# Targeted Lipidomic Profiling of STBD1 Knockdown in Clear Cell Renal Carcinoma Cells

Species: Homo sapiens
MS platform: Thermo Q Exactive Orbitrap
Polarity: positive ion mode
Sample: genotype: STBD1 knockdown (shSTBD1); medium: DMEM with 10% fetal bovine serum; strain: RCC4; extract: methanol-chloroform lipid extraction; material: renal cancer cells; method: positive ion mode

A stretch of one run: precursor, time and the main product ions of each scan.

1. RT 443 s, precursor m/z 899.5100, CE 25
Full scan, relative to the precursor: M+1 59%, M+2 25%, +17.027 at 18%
548.402 1.00, 526.115 0.98, 196.912 0.95, 136.083 0.91, 117.106 0.89, 129.164 0.86

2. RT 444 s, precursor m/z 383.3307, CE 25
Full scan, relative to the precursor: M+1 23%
383.331 1.00, 220.021 0.06, 179.957 0.06, 164.906 0.06, 363.269 0.05, 361.855 0.05

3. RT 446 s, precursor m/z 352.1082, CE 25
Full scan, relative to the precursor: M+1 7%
102.128 1.00, 85.983 0.09, 204.088 0.08, 183.989 0.08

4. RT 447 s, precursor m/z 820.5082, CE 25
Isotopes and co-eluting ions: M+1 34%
146.982 1.00, 184.073 0.94, 752.520 0.90, 569.455 0.86, 693.451 0.63, 580.447 0.42, 547.473 0.27, 86.097 0.26, 97.018 0.14, 367.728 0.14, 424.149 0.13, 320.854 0.13, 426.664 0.13

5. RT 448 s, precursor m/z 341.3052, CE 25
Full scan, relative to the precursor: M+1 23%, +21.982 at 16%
341.304 1.00, 95.087 0.33, 140.115 0.15

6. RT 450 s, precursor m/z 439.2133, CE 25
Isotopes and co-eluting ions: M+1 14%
102.128 1.00, 88.113 0.32, 97.485 0.21, 97.478 0.10, 93.601 0.05

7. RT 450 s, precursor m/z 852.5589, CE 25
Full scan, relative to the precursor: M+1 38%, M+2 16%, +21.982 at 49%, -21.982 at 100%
283.019 1.00, 570.548 0.14, 852.562 0.13, 265.009 0.03, 669.482 0.03, 282.987 0.03, 592.529 0.03, 184.073 0.03, 610.537 0.02

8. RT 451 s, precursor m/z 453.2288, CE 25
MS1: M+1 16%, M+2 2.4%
102.128 1.00, 97.482 0.07, 216.615 0.04, 179.164 0.04, 310.656 0.04, 270.388 0.03, 153.456 0.03

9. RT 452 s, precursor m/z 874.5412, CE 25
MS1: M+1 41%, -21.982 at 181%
286.990 1.00, 874.542 0.59, 305.002 0.05, 470.268 0.03, 268.981 0.02

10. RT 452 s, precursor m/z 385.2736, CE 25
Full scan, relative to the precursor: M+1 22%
79.055 1.00, 385.278 0.85, 81.071 0.73, 93.070 0.69, 230.009 0.66, 116.841 0.52, 120.845 0.50, 121.101 0.49

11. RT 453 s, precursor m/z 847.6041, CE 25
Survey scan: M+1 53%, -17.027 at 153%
570.547 1.00, 779.531 0.24, 146.982 0.23, 120.966 0.15, 773.314 0.14, 596.475 0.14, 735.186 0.13, 425.124 0.13, 87.095 0.13, 444.249 0.13, 332.661 0.12, 311.147 0.12, 403.156 0.12, 357.730 0.12, 133.104 0.10, 140.981 0.10, 88.012 0.10

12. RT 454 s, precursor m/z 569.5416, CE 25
569.541 1.00, 97.102 0.39, 95.086 0.39, 545.661 0.30, 164.208 0.29, 345.686 0.24
